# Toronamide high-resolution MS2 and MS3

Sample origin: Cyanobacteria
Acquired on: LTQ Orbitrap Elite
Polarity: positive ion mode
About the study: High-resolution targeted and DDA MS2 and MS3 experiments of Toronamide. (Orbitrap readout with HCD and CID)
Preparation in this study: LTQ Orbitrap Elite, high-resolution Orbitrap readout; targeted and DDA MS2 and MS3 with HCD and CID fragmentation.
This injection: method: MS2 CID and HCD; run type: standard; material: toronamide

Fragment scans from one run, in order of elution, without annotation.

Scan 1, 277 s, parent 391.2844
113.123 : 2.9
148.957 : 100.0
166.961 : 20.2
260.995 : 4.7
279.088 : 45.0
345.014 : 4.6
349.822 : 5.7
355.135 : 2.2
363.121 : 2.2
373.157 : 15.6

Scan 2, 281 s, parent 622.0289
393.932 : 2.7
394.931 : 2.7
416.933 : 3.0
455.954 : 2.8
456.945 : 6.9
458.958 : 2.3
475.955 : 2.5
476.961 : 5.1
477.964 : 7.0
478.947 : 15.3
539.981 : 18.8
540.981 : 100.0
557.973 : 3.1
558.980 : 15.8

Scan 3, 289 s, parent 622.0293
168.796 : 2.5
391.718 : 2.4
394.972 : 4.0
415.969 : 3.1
449.364 : 2.5
455.987 : 4.0
456.990 : 6.4
457.106 : 2.4
476.996 : 5.0
477.989 : 9.2
478.992 : 15.2
540.005 : 16.5
541.009 : 100.0
559.021 : 14.5

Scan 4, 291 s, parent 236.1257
166.041 : 12.4
176.038 : 12.6
179.083 : 22.9
180.048 : 45.8
190.039 : 25.5
191.091 : 15.5
192.040 : 22.6
194.072 : 21.9
194.926 : 29.5
204.079 : 17.5
208.043 : 30.0
218.078 : 100.0
219.079 : 29.0
226.922 : 10.4

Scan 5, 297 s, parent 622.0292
327.267 : 2.4
393.970 : 3.5
394.972 : 3.6
455.983 : 3.5
456.991 : 6.6
476.996 : 5.6
477.855 : 2.5
477.990 : 8.1
478.993 : 11.3
479.978 : 2.3
487.053 : 2.5
540.007 : 20.0
541.009 : 100.0
559.020 : 13.3

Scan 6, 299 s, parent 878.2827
266.885 : 10.8
280.947 : 20.9
324.987 : 7.1
340.999 : 21.2
354.978 : 100.0
371.120 : 29.1
414.984 : 5.9
429.045 : 27.9
445.029 : 17.4
503.005 : 17.0
814.621 : 4.9
841.709 : 4.8
859.758 : 13.6
860.678 : 12.7

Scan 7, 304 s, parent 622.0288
323.927 : 2.6
386.179 : 2.3
393.972 : 3.3
394.971 : 4.0
404.676 : 2.2
456.990 : 7.6
458.985 : 2.6
476.995 : 5.3
477.989 : 7.6
478.992 : 16.8
537.629 : 3.4
540.006 : 18.5
541.009 : 100.0
559.021 : 14.5

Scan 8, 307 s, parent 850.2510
266.992 : 14.9
280.934 : 28.0
324.861 : 5.8
340.937 : 19.4
354.982 : 100.0
371.013 : 24.4
415.014 : 5.3
429.003 : 28.0
444.978 : 23.3
503.003 : 22.9
519.086 : 7.1
576.985 : 6.8
814.396 : 7.5
815.119 : 9.8

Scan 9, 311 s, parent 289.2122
211.223 : 4.5
215.087 : 5.3
229.102 : 26.5
233.104 : 18.7
243.158 : 11.5
244.128 : 100.0
247.240 : 12.5
247.880 : 12.6
253.108 : 5.2
257.104 : 4.1
261.098 : 10.1
271.139 : 44.8
272.156 : 4.8
281.179 : 3.6

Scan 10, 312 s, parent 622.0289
196.848 : 2.3
209.752 : 2.1
393.969 : 3.0
394.969 : 2.5
415.971 : 2.6
443.912 : 2.4
456.988 : 8.0
476.993 : 3.5
477.988 : 5.8
478.992 : 13.1
493.396 : 2.1
540.005 : 16.0
541.008 : 100.0
559.020 : 13.2

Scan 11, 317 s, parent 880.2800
280.975 : 24.0
282.977 : 13.7
341.074 : 18.8
354.971 : 100.0
356.002 : 56.8
356.986 : 64.8
371.125 : 24.1
429.150 : 19.9
430.084 : 19.6
431.099 : 19.6
445.166 : 19.9
447.073 : 14.6
505.086 : 20.5
862.254 : 16.2

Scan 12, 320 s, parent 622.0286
251.743 : 2.4
371.403 : 2.3
393.969 : 4.1
394.974 : 2.3
455.985 : 3.9
456.989 : 5.0
458.985 : 2.5
477.988 : 11.2
478.993 : 17.2
540.004 : 18.2
541.009 : 100.0
558.015 : 3.6
559.022 : 11.4
603.024 : 2.3

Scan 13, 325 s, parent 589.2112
230.129 : 7.3
274.144 : 10.5
275.115 : 12.8
438.089 : 4.4
481.195 : 6.7
490.196 : 3.9
499.206 : 7.2
510.185 : 22.6
526.218 : 14.7
528.195 : 40.8
537.195 : 7.2
543.216 : 6.5
544.189 : 100.0
565.981 : 5.6

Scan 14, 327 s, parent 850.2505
266.921 : 12.2
280.940 : 25.8
324.905 : 6.2
340.989 : 18.7
354.969 : 100.0
370.996 : 20.6
428.969 : 28.7
445.015 : 21.5
502.934 : 17.1
519.047 : 5.6
576.934 : 6.0
814.052 : 5.1
815.098 : 9.2
832.341 : 8.5

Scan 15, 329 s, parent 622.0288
393.945 : 2.9
394.932 : 3.6
415.940 : 2.2
416.946 : 3.0
455.953 : 2.8
456.951 : 7.1
458.959 : 2.1
476.960 : 4.9
477.952 : 7.3
478.953 : 16.0
539.995 : 18.9
540.978 : 100.0
557.993 : 2.9
558.968 : 16.9

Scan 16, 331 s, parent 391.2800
113.134 : 2.6
148.953 : 100.0
166.951 : 20.6
261.106 : 4.4
279.092 : 41.1
345.043 : 4.1
346.231 : 4.7
349.984 : 2.4
355.161 : 2.3
359.075 : 2.8
373.202 : 12.4
374.200 : 3.1

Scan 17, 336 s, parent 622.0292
338.017 : 2.2
394.972 : 4.5
402.156 : 3.1
405.714 : 2.3
415.970 : 3.9
455.984 : 4.7
456.989 : 4.1
476.996 : 4.8
477.988 : 7.9
478.992 : 15.8
540.006 : 18.3
541.009 : 100.0
559.020 : 11.1
589.133 : 3.1

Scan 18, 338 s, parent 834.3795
278.095 : 5.4
279.080 : 5.2
392.175 : 53.2
415.216 : 8.1
443.210 : 4.9
539.245 : 23.9
559.216 : 3.9
650.223 : 32.0
721.296 : 100.0
748.845 : 3.0
749.289 : 14.5
787.335 : 5.3
789.353 : 5.3
806.383 : 20.4

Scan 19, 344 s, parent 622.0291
393.970 : 4.0
394.975 : 3.3
453.810 : 2.2
455.987 : 3.6
456.990 : 4.0
458.986 : 2.3
477.988 : 5.4
478.994 : 16.3
479.979 : 4.2
495.520 : 2.2
540.005 : 16.2
541.009 : 100.0
558.015 : 2.9
559.019 : 14.5

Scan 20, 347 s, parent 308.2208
170.071 : 2.6
193.114 : 2.2
210.125 : 3.7
222.111 : 4.4
255.152 : 2.2
262.074 : 2.8
263.167 : 2.7
266.992 : 3.4
272.169 : 3.0
273.183 : 13.3
276.129 : 4.4
280.250 : 2.1
290.183 : 46.3
291.175 : 100.0

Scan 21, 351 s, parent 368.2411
194.083 : 32.6
206.078 : 6.2
209.073 : 9.2
220.080 : 18.7
250.128 : 21.8
266.140 : 6.5
292.180 : 5.8
293.195 : 12.0
294.164 : 6.2
308.175 : 72.2
322.182 : 73.9
333.210 : 6.1
350.210 : 100.0
351.194 : 6.3

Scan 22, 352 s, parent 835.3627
279.080 : 12.0
393.159 : 44.5
394.162 : 4.7
415.216 : 7.7
540.228 : 7.9
651.205 : 34.6
652.208 : 4.8
722.278 : 100.0
723.281 : 16.1
738.309 : 6.0
750.274 : 9.3
807.367 : 26.7
808.372 : 5.2
817.350 : 7.3

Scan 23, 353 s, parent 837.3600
393.099 : 14.0
394.113 : 10.5
395.102 : 13.0
542.176 : 5.0
652.190 : 7.4
653.157 : 23.9
723.297 : 19.7
724.240 : 100.0
734.220 : 3.9
740.256 : 4.6
752.221 : 10.0
793.323 : 3.7
809.285 : 30.2
819.279 : 9.4

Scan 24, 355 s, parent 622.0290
393.952 : 3.1
394.961 : 3.0
416.964 : 2.9
455.971 : 2.9
456.966 : 6.9
458.973 : 2.4
475.953 : 2.7
476.981 : 4.6
477.979 : 6.8
478.960 : 15.4
539.994 : 19.2
540.993 : 100.0
558.003 : 3.6
558.990 : 16.6

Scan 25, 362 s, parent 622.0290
288.148 : 2.0
404.119 : 2.2
416.932 : 2.1
421.455 : 2.5
422.340 : 2.1
455.989 : 3.6
456.989 : 6.1
462.943 : 2.1
476.430 : 2.1
477.989 : 8.8
478.992 : 14.2
540.006 : 20.5
541.009 : 100.0
559.021 : 10.9

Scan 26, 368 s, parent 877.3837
349.097 : 7.7
393.101 : 31.1
651.141 : 100.0
651.784 : 5.8
688.273 : 10.7
694.258 : 4.2
722.258 : 77.7
732.230 : 25.8
800.291 : 8.1
815.350 : 10.7
816.330 : 4.8
833.359 : 35.6
859.340 : 91.3
860.325 : 55.6

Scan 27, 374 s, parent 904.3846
393.213 : 10.4
651.248 : 21.0
722.302 : 30.2
835.407 : 2.5
845.411 : 9.4
859.416 : 6.2
886.672 : 41.4
887.329 : 100.0
887.938 : 7.4

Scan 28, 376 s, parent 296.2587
243.213 : 7.4
261.220 : 13.7
278.242 : 24.1
279.217 : 100.0

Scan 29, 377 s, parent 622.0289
274.077 : 2.3
324.744 : 2.3
325.799 : 2.4
394.975 : 2.4
415.792 : 2.5
455.987 : 3.6
456.988 : 6.7
458.985 : 2.6
476.996 : 5.2
477.987 : 7.6
478.993 : 16.2
540.005 : 20.2
541.009 : 100.0
559.020 : 18.0

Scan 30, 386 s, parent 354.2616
194.041 : 8.5
226.037 : 10.4
268.143 : 10.1
294.152 : 17.0
304.132 : 7.3
308.125 : 11.6
309.157 : 18.0
312.205 : 7.2
313.043 : 13.1
318.147 : 15.3
319.187 : 20.4
322.155 : 21.4
336.159 : 100.0
337.184 : 50.0
